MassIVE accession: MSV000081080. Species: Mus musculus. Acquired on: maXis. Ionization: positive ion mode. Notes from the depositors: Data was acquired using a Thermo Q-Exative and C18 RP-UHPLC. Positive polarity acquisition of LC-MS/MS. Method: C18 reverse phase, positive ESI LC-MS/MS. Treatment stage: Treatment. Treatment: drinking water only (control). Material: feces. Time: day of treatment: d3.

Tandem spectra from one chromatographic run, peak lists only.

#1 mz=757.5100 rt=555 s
intense [25-100%]	757.508
moderate [5-25%]	389.244; 144.074; 117.089
faint [0-5%]	697.426; 668.767; 621.407; 609.379; 564.374; 563.357; 549.340; 505.328; 483.291; 481.253; 447.288; 393.202; 363.193; 291.212; 233.173; 188.101; 186.121; 175.132; 157.122; 133.085; 108.085; 101.092; 99.078; 87.042

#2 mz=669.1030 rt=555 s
intense [25-100%]	669.098
moderate [5-25%]	667.392; 611.354; 609.373; 579.359; 563.363; 526.323; 507.307; 505.319; 493.294; 478.304; 463.283; 448.288; 417.257; 394.233; 393.202; 391.225; 389.245; 376.244; 177.109; 175.133; 175.108; 157.123; 133.083; 117.090; 115.074; 108.084; 87.042

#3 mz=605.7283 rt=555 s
intense [25-100%]	605.722
moderate [5-25%]	603.386; 563.371; 549.351; 548.324; 519.840; 505.326; 477.292; 447.289; 435.263; 432.263; 429.780; 403.236; 389.247; 374.216; 361.216; 342.214; 331.206; 319.169; 317.189; 314.208; 161.120; 157.120; 133.083; 117.091; 108.083; 99.079; 87.041

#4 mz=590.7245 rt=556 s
intense [25-100%]	590.716
moderate [5-25%]	551.329; 506.329; 505.328; 493.287; 475.288; 468.289; 467.308; 447.286; 439.263; 435.257; 410.745; 410.251; 405.247; 391.233; 390.248; 389.244; 381.731; 381.234; 378.217; 333.178; 313.204; 239.146; 232.278; 175.129; 117.087; 115.074; 87.042

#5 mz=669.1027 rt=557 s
intense [25-100%]	669.099
moderate [5-25%]	505.329; 483.305; 447.278; 440.254; 393.207; 333.184; 175.133; 133.084; 117.091; 115.075
faint [0-5%]	667.401; 665.444; 625.362; 621.411; 563.369; 551.334; 506.332; 477.301; 429.277; 371.243; 349.179; 347.199; 186.122; 157.122; 108.085; 103.034; 99.079

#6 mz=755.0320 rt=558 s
intense [25-100%]	737.495; 679.453; 621.408; 563.370; 506.333; 505.329; 448.294; 447.288; 389.245; 313.195; 233.174; 197.111; 186.123; 175.132; 157.120; 157.102; 144.074; 117.089; 115.074
moderate [5-25%]	752.799; 752.155; 738.504; 564.370; 561.355; 429.274; 371.235; 255.156; 215.143

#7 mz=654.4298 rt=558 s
intense [25-100%]	654.423
moderate [5-25%]	625.378; 563.366; 505.823; 505.324; 447.282; 421.234; 407.225; 393.205; 389.242; 137.102; 133.084; 117.089; 108.084; 99.078; 87.043
faint [0-5%]	519.840; 483.292; 482.280; 465.256; 433.270; 405.238; 373.211; 350.194; 349.181; 233.173; 186.122; 175.132

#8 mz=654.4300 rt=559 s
intense [25-100%]	654.426
moderate [5-25%]	563.371; 509.289; 389.248; 349.181; 331.206; 175.130; 133.086; 117.089
faint [0-5%]	650.410; 640.392; 625.367; 606.385; 595.355; 505.329; 465.258; 447.776; 438.787; 432.281; 407.212; 393.205; 360.207; 233.177; 206.145; 195.104; 115.072; 99.079; 89.061

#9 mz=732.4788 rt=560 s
intense [25-100%]	732.474
moderate [5-25%]	730.453; 175.132; 117.090; 115.074
faint [0-5%]	728.970; 683.770; 639.396; 607.390; 555.501; 548.339; 521.325; 490.798; 490.313; 451.255; 425.257; 424.262; 419.255; 403.245; 396.237; 391.231; 377.210; 367.273; 233.173; 188.105; 177.110; 144.077; 108.084

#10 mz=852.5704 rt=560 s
intense [25-100%]	852.569
moderate [5-25%]	521.331; 505.327; 233.173; 175.129
faint [0-5%]	849.548; 753.488; 695.451; 679.452; 638.421; 637.411; 619.392; 563.371; 503.310; 491.268; 469.288; 447.283; 429.281; 405.242; 389.249; 317.183; 291.219; 244.169; 215.153; 157.100; 117.091; 115.075; 101.093

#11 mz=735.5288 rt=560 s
intense [25-100%]	733.144; 732.807; 732.474; 732.141
moderate [5-25%]	733.475; 447.289; 437.231; 425.302; 233.173; 175.133; 157.121; 133.085; 117.089; 115.074; 108.086; 101.095; 99.080
faint [0-5%]	733.800; 551.343; 525.283; 371.220; 349.246; 166.126; 144.076; 137.103; 103.035; 97.064; 87.040

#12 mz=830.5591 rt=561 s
intense [25-100%]	830.560
faint [0-5%]	767.512; 710.466; 709.470; 679.448; 651.420; 621.411; 593.381; 564.373; 563.366; 536.349; 535.340; 505.334; 477.303; 447.296; 419.257; 389.247; 331.209; 233.174; 175.134; 166.092; 157.119; 157.101; 117.090; 115.074; 108.085; 99.077; 89.058

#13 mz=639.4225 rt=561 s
intense [25-100%]	639.417
moderate [5-25%]	621.416; 581.344; 541.333; 523.304; 505.332; 447.294; 405.235; 396.241; 389.246; 367.224; 338.193; 305.150; 233.171; 177.110; 175.128; 133.084; 117.090; 99.078
faint [0-5%]	623.397; 563.373; 507.316; 425.758; 349.180; 331.204; 173.095; 157.119; 115.075

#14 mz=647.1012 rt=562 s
intense [25-100%]	621.406; 563.357; 523.310; 505.328; 476.299; 475.296; 467.310; 465.264; 447.285; 429.278; 418.747; 407.220; 390.250; 389.735; 389.241; 380.239; 373.229; 371.236; 349.181; 343.212; 233.173; 195.111; 175.131; 166.093; 117.090; 115.073; 108.084; 97.068

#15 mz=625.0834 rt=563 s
intense [25-100%]	623.027; 622.025
moderate [5-25%]	625.077; 558.016; 541.006; 540.001; 477.987; 475.992; 393.970
faint [0-5%]	455.983; 447.287; 415.971; 413.974; 389.247; 331.952

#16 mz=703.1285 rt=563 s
intense [25-100%]	703.124
moderate [5-25%]	184.072; 133.084; 117.090; 87.042
faint [0-5%]	649.080; 639.388; 637.410; 556.816; 535.336; 505.319; 497.816; 497.318; 468.794; 453.281; 421.237; 417.256; 395.259; 389.229; 381.234; 347.207; 343.206; 305.154; 177.114; 175.098; 115.074; 108.084; 99.079

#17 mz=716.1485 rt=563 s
intense [25-100%]	713.450; 713.116; 695.457; 679.451; 663.426; 639.400; 621.413; 563.380; 535.335; 504.321; 497.314; 477.311; 377.213; 343.203; 210.113; 188.105; 177.112; 175.130; 173.100; 165.099; 147.102; 144.075; 133.085; 117.089; 117.059; 115.074; 89.060; 87.042

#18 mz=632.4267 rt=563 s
intense [25-100%]	621.416; 583.369; 505.326; 503.312; 483.799; 483.297; 454.280; 447.288; 425.256; 424.253; 421.235; 409.260; 395.223; 390.247; 389.249; 387.232; 375.237; 371.239; 367.210; 363.196; 331.210; 313.197; 305.155; 291.215; 233.172; 175.134; 117.090; 115.075

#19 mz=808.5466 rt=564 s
intense [25-100%]	808.547
faint [0-5%]	805.180; 781.507; 756.162; 737.495; 723.487; 679.456; 665.440; 621.418; 607.398; 564.371; 563.378; 549.355; 547.344; 505.331; 491.308; 447.289; 433.275; 389.250; 375.231; 313.197; 255.160; 233.176; 179.118; 175.133; 157.122; 117.089; 115.075

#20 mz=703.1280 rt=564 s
intense [25-100%]	703.124
faint [0-5%]	700.120; 656.423; 648.106; 639.395; 637.402; 597.346; 579.366; 563.365; 521.326; 495.275; 481.256; 469.283; 447.295; 437.229; 410.257; 395.744; 393.203; 389.252; 233.176; 184.073; 177.114; 175.134; 157.122; 151.087; 144.077; 133.084; 117.089

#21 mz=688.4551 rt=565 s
intense [25-100%]	688.452
moderate [5-25%]	490.304; 477.301; 349.178; 175.134; 157.123; 133.085; 117.090; 87.045
faint [0-5%]	667.424; 653.399; 625.362; 512.825; 507.309; 447.281; 410.252; 407.223; 403.245; 381.241; 361.217; 333.182; 319.167; 233.174; 217.100; 177.111; 144.077; 115.075; 89.058

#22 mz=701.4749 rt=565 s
intense [25-100%]	697.777; 684.453; 651.426; 637.402; 611.363; 535.347; 505.328; 477.300; 451.261; 447.291; 433.266; 433.250; 393.206; 389.241; 377.208; 361.215; 331.209; 233.173; 221.136; 195.107; 177.114; 175.133; 173.099; 133.086; 117.090; 115.074; 108.083; 99.077

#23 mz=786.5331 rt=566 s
intense [25-100%]	786.533
moderate [5-25%]	447.286; 389.246; 175.133; 117.090
faint [0-5%]	784.124; 737.491; 726.157; 680.452; 679.454; 621.415; 564.376; 563.371; 506.332; 505.331; 503.317; 448.295; 371.236; 331.207; 313.196; 302.202; 291.211; 233.171; 197.111; 186.123; 157.119; 115.075; 87.043

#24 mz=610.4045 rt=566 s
intense [25-100%]	610.399
moderate [5-25%]	563.360; 505.334; 447.290; 391.227; 389.245; 175.131; 117.090; 115.074; 108.085
faint [0-5%]	506.327; 497.319; 494.290; 450.284; 449.270; 439.262; 419.212; 405.239; 380.242; 377.212; 333.193; 331.202; 319.168; 233.175; 186.122; 158.094; 97.064; 87.042

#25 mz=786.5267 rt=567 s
intense [25-100%]	786.527
moderate [5-25%]	505.324
faint [0-5%]	738.491; 737.491; 680.452; 679.449; 622.405; 621.407; 564.373; 563.367; 506.334; 487.309; 448.291; 447.286; 429.273; 390.251; 389.244; 331.203; 313.194; 233.171; 215.142; 186.119; 175.130; 157.120; 157.099; 133.083; 117.089; 99.078

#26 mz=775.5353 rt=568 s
intense [25-100%]	737.486; 680.450; 679.451; 621.407; 563.366; 505.327; 503.310; 447.285; 389.243; 331.204; 233.171; 186.123; 175.130; 157.120; 117.089; 115.073
moderate [5-25%]	739.489; 622.410; 619.392; 564.370; 561.356; 506.328; 448.289; 390.247; 371.234; 313.193; 234.172; 118.091

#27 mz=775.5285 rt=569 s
intense [25-100%]	737.482; 679.441; 622.403; 621.404; 563.361; 505.322; 447.282; 389.240; 371.230; 233.169; 175.129; 157.119; 117.088; 115.072
moderate [5-25%]	738.483; 735.468; 680.447; 561.344; 506.326; 448.285; 445.266; 390.249; 331.201; 313.193; 291.210; 186.121; 159.133; 118.091

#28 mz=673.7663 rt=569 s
intense [25-100%]	673.763
moderate [5-25%]	563.362; 505.322; 447.283; 389.234; 349.175; 233.170; 117.086; 115.072
faint [0-5%]	671.904; 621.398; 596.369; 534.323; 509.282; 476.280; 475.289; 451.237; 433.268; 425.249; 393.202; 371.231; 363.190; 197.107; 175.129; 157.119; 133.082; 103.037; 87.042

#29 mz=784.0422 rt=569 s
intense [25-100%]	781.829; 781.490; 781.158; 780.826; 737.484; 679.443; 621.401; 563.363; 561.345; 505.323; 447.281; 389.242; 371.234; 331.202; 313.189; 233.169; 215.138; 186.121; 175.130; 157.100; 117.088; 115.072
moderate [5-25%]	738.484; 680.443; 506.325; 448.286; 445.268; 157.120

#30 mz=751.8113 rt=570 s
intense [25-100%]	751.810
moderate [5-25%]	483.291; 393.199; 175.128; 117.087
faint [0-5%]	725.460; 711.437; 698.107; 697.427; 695.436; 681.421; 639.378; 637.397; 593.364; 477.297; 439.765; 432.260; 391.215; 377.197; 360.206; 233.174; 188.095; 177.107; 144.073; 133.083; 115.072; 108.082; 89.057

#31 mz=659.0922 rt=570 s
intense [25-100%]	659.087
moderate [5-25%]	579.357; 505.320; 449.258; 433.270; 359.211; 133.082; 117.087; 115.072; 99.080
faint [0-5%]	639.379; 637.402; 593.355; 483.288; 453.291; 447.280; 410.246; 407.216; 375.225; 349.174; 338.191; 331.197; 305.147; 233.171; 144.073; 108.082; 89.058; 87.042

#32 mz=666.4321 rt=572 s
intense [25-100%]	639.376; 621.879; 621.391; 593.354; 592.359; 563.358; 534.314; 533.317; 523.292; 505.312; 487.305; 476.779; 476.279; 467.787; 465.251; 447.270; 438.278; 418.741; 418.242; 407.208; 389.234; 360.200; 293.156; 186.117; 175.127; 133.082; 117.088; 108.083

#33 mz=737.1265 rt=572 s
intense [25-100%]	737.124
moderate [5-25%]	133.079; 115.071
faint [0-5%]	697.412; 681.414; 607.377; 579.343; 541.320; 535.323; 520.296; 505.318; 490.289; 483.290; 479.266; 477.290; 440.247; 417.244; 411.234; 407.211; 391.211; 377.198; 360.198; 345.693; 314.188; 255.141; 177.106; 117.086; 99.076

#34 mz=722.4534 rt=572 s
intense [25-100%]	722.449
moderate [5-25%]	117.086; 99.077
faint [0-5%]	623.372; 593.357; 565.335; 521.308; 505.309; 497.288; 490.285; 483.285; 475.294; 454.265; 435.241; 417.244; 405.228; 391.212; 381.216; 363.186; 359.208; 347.191; 327.184; 221.128; 177.106; 175.123; 157.117; 133.081; 115.070

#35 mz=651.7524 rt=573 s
intense [25-100%]	621.396; 563.356; 512.302; 505.319; 483.283; 479.262; 454.766; 454.267; 448.281; 447.276; 438.270; 433.260; 431.263; 425.247; 421.221; 396.226; 389.236; 367.202; 363.187; 313.187; 305.146; 233.168; 177.108; 175.126; 173.095; 133.081; 117.086; 115.070

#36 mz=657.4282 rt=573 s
intense [25-100%]	654.391; 654.067; 621.397; 595.338; 570.348; 563.352; 541.329; 506.313; 505.316; 491.300; 454.260; 447.275; 433.259; 425.250; 421.225; 389.238; 367.206; 322.694; 322.187; 313.187; 233.165; 186.114; 175.126; 173.093; 133.082; 117.086; 103.035; 87.041

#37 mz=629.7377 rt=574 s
intense [25-100%]	629.728
moderate [5-25%]	628.127; 627.881; 621.403; 563.355; 549.341; 505.320; 493.275; 449.250; 447.278; 435.241; 389.233; 377.202; 375.222; 331.197; 175.125; 157.118; 117.086; 115.070; 108.080
faint [0-5%]	623.384; 561.347; 551.310; 436.238; 429.265; 419.248; 361.208; 87.041

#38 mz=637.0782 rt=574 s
intense [25-100%]	621.395; 609.353; 563.355; 519.311; 505.315; 493.279; 461.274; 447.275; 438.273; 435.238; 432.251; 409.249; 403.736; 403.233; 402.227; 389.236; 377.199; 374.211; 331.198; 319.163; 313.185; 261.121; 255.146; 233.164; 175.126; 133.083; 117.086; 115.071

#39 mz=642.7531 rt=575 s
intense [25-100%]	621.392; 607.385; 603.380; 564.355; 563.352; 551.326; 505.315; 493.280; 490.290; 461.264; 448.282; 447.276; 445.262; 433.219; 429.270; 409.248; 403.232; 389.234; 377.201; 371.227; 363.184; 345.187; 331.197; 175.125; 157.114; 133.080; 117.087; 99.075

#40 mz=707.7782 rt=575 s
intense [25-100%]	707.777
moderate [5-25%]	117.087
faint [0-5%]	697.406; 695.429; 667.406; 535.327; 490.294; 465.248; 463.267; 449.255; 447.277; 435.238; 433.261; 405.235; 389.236; 381.221; 374.218; 333.176; 319.165; 275.134; 197.109; 177.107; 175.126; 144.073; 133.081; 99.078; 89.056; 87.041

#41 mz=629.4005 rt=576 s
intense [25-100%]	629.396
moderate [5-25%]	447.275; 389.237; 377.204; 117.088
faint [0-5%]	627.876; 623.377; 621.403; 607.379; 564.359; 563.361; 551.324; 505.317; 493.283; 449.261; 439.264; 435.241; 409.252; 400.243; 391.214; 352.201; 331.198; 319.162; 313.185; 233.165; 197.112; 175.128; 115.069

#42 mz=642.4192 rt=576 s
intense [25-100%]	639.731; 639.396; 639.062; 621.394; 609.356; 607.381; 564.362; 563.356; 505.318; 490.293; 447.277; 446.262; 435.238; 432.254; 409.752; 403.230; 389.234; 380.230; 374.219; 345.196; 331.193; 322.187; 319.157; 233.164; 197.107; 186.117; 175.127; 117.086

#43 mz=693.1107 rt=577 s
intense [25-100%]	693.106
moderate [5-25%]	117.087; 108.082
faint [0-5%]	690.753; 679.426; 623.372; 621.384; 565.339; 512.808; 491.302; 490.297; 477.289; 468.284; 454.263; 447.285; 439.762; 433.267; 405.234; 403.232; 388.228; 377.204; 349.171; 319.163; 255.150; 191.123; 133.084; 99.078; 89.057

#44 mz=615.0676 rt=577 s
intense [25-100%]	615.060
moderate [5-25%]	563.359; 505.320; 503.299; 449.260; 447.278; 389.237; 117.087; 108.082
faint [0-5%]	565.339; 506.322; 504.311; 463.273; 417.244; 405.238; 391.214; 388.236; 380.233; 371.229; 359.214; 351.215; 347.198; 331.201; 233.167; 186.120; 175.129; 157.116; 87.042

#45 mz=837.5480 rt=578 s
intense [25-100%]	837.547
moderate [5-25%]	785.819; 117.087
faint [0-5%]	834.517; 834.178; 815.526; 786.158; 785.495; 782.516; 737.475; 679.443; 666.429; 607.381; 563.356; 549.344; 505.322; 496.317; 491.309; 467.295; 447.282; 389.241; 375.220; 313.194; 233.170; 215.134; 179.108; 175.127; 115.072

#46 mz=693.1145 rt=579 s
intense [25-100%]	693.112
moderate [5-25%]	447.282; 117.088
faint [0-5%]	679.442; 621.399; 592.369; 563.361; 535.336; 534.318; 523.299; 505.326; 475.288; 433.269; 429.275; 407.213; 396.232; 393.201; 389.239; 381.230; 371.228; 349.178; 175.129; 157.120; 133.082; 115.073; 103.037; 99.078; 87.042

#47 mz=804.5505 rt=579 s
intense [25-100%]	795.530; 737.487; 680.453; 679.445; 621.405; 564.364; 563.365; 505.323; 448.284; 447.284; 389.242; 331.203; 233.169; 186.120; 175.130; 157.117; 117.088
moderate [5-25%]	800.843; 800.510; 796.531; 677.428; 622.410; 506.331; 445.265; 371.229; 313.192; 115.072; 108.084

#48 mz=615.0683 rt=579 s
intense [25-100%]	615.064
moderate [5-25%]	505.327; 447.286; 117.088
faint [0-5%]	579.358; 563.359; 549.341; 507.307; 506.330; 503.309; 475.291; 445.266; 417.248; 409.258; 405.233; 391.219; 389.241; 380.744; 347.193; 342.206; 331.204; 313.193; 191.122; 175.130; 157.118; 133.084; 115.071; 108.082

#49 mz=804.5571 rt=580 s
intense [25-100%]	795.530; 737.492; 679.448; 622.408; 621.409; 563.368; 506.330; 505.326; 503.309; 448.285; 447.287; 389.246; 371.233; 331.203; 233.172; 175.131; 157.120; 117.089; 115.074; 99.079
moderate [5-25%]	756.485; 680.448; 619.398; 564.373; 561.350; 390.245; 313.194; 157.101

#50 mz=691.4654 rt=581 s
intense [25-100%]	688.435; 688.106; 687.766; 679.448; 621.406; 607.394; 563.363; 549.352; 534.831; 505.321; 476.784; 476.284; 447.284; 418.757; 418.248; 407.221; 389.245; 351.220; 349.178; 331.202; 313.194; 233.171; 175.130; 144.073; 133.083; 117.089; 115.074; 87.043

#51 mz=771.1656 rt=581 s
intense [25-100%]	771.165
moderate [5-25%]	177.114; 117.090; 99.078
faint [0-5%]	753.494; 728.125; 725.444; 678.444; 665.439; 623.391; 611.359; 593.373; 564.355; 555.343; 541.328; 512.309; 505.320; 476.279; 454.270; 451.246; 395.253; 389.231; 388.238; 233.170; 175.132; 166.088; 157.120; 133.084
